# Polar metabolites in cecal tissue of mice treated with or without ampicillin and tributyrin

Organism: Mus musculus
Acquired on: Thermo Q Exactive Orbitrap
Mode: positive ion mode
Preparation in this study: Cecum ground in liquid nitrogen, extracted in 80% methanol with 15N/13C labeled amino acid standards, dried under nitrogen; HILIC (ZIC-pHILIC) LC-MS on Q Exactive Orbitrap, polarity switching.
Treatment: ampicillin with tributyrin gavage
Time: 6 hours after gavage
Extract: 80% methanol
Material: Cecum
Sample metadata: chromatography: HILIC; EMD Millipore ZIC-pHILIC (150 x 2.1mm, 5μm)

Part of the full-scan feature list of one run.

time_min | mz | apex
1.87 | 475.297 | 7.6e5
1.87 | 492.323 | 6.4e5
1.87 | 766.534 | 3.4e5
1.87 | 753.542 | 1.8e5
1.87 | 491.292 | 1.5e5
1.87 | 723.493 | 7.1e4
1.90 | 769.554 | 4.6e5
1.90 | 701.511 | 4.2e5
1.90 | 785.510 | 4.0e5
1.90 | 810.526 | 3.8e5
1.90 | 813.577 | 3.4e5
1.90 | 725.511 | 3.3e5
1.90 | 827.522 | 2.8e5
1.90 | 672.342 | 2.4e5
1.90 | 729.541 | 2.4e5
1.90 | 703.525 | 2.3e5
1.90 | 447.287 | 2.2e5
1.90 | 692.522 | 2.1e5
1.90 | 780.552 | 2.1e5
1.90 | 793.550 | 1.8e5
1.90 | 727.525 | 1.6e5
1.90 | 652.537 | 1.6e5
1.90 | 469.271 | 1.5e5
1.90 | 754.541 | 1.5e5
1.90 | 778.538 | 1.4e5
1.90 | 749.586 | 1.2e5
1.90 | 756.554 | 1.2e5
1.90 | 585.524 | 1.2e5
1.90 | 798.595 | 1.0e5
1.90 | 521.266 | 1.0e5
1.90 | 445.271 | 1.0e5
1.90 | 832.582 | 9.6e4
1.90 | 717.525 | 9.4e4
1.90 | 607.509 | 9.2e4
1.90 | 809.583 | 8.9e4
1.90 | 728.559 | 8.8e4
1.90 | 865.500 | 8.4e4
1.90 | 695.504 | 8.4e4
1.90 | 726.542 | 8.0e4
1.90 | 754.574 | 7.7e4
1.90 | 730.574 | 7.7e4
1.90 | 738.511 | 7.1e4
1.90 | 647.503 | 6.8e4
1.90 | 737.546 | 6.0e4
1.90 | 584.511 | 5.8e4
1.93 | 361.274 | 4.0e5
1.93 | 387.289 | 3.3e5
1.93 | 363.289 | 1.8e5
1.93 | 359.258 | 1.4e5
1.93 | 335.258 | 1.3e5
1.93 | 369.351 | 6.3e4
1.93 | 862.558 | 7.1e5
1.93 | 623.503 | 4.8e5
1.93 | 814.554 | 4.1e5
1.93 | 843.515 | 3.9e5
1.93 | 858.527 | 3.8e5
1.93 | 825.506 | 3.7e5
1.93 | 834.529 | 3.7e5
1.93 | 512.277 | 3.6e5
1.93 | 845.530 | 2.7e5
1.93 | 777.506 | 2.5e5
1.93 | 626.521 | 2.5e5
1.93 | 841.500 | 2.1e5
1.93 | 797.529 | 1.9e5
1.93 | 753.507 | 1.9e5
1.93 | 789.577 | 1.9e5
1.93 | 793.501 | 1.7e5
1.93 | 823.491 | 1.6e5
1.93 | 799.491 | 1.4e5
1.93 | 842.580 | 1.4e5
1.93 | 728.527 | 1.3e5
1.93 | 787.563 | 1.2e5
1.93 | 561.524 | 1.2e5
1.93 | 630.553 | 1.2e5
1.93 | 530.287 | 1.1e5
1.93 | 724.528 | 1.1e5
1.93 | 757.534 | 1.1e5
1.93 | 785.545 | 9.1e4
1.93 | 526.293 | 8.7e4
1.93 | 807.570 | 8.6e4
1.93 | 532.351 | 8.5e4
1.93 | 510.261 | 7.5e4
1.93 | 858.658 | 7.0e4
1.93 | 782.533 | 6.6e4
1.96 | 311.258 | 1.3e5
1.96 | 389.305 | 9.4e4
1.96 | 793.580 | 6.4e5
1.96 | 600.505 | 5.4e5
1.96 | 773.531 | 5.2e5
1.96 | 816.574 | 5.2e5
1.96 | 771.512 | 4.6e5
1.96 | 783.496 | 4.1e5
1.96 | 795.516 | 4.0e5
1.96 | 649.519 | 3.4e5
1.96 | 786.523 | 2.4e5
1.96 | 755.521 | 2.3e5
1.96 | 583.509 | 1.6e5
1.96 | 460.294 | 1.6e5
1.96 | 817.501 | 1.6e5
1.96 | 536.277 | 1.4e5
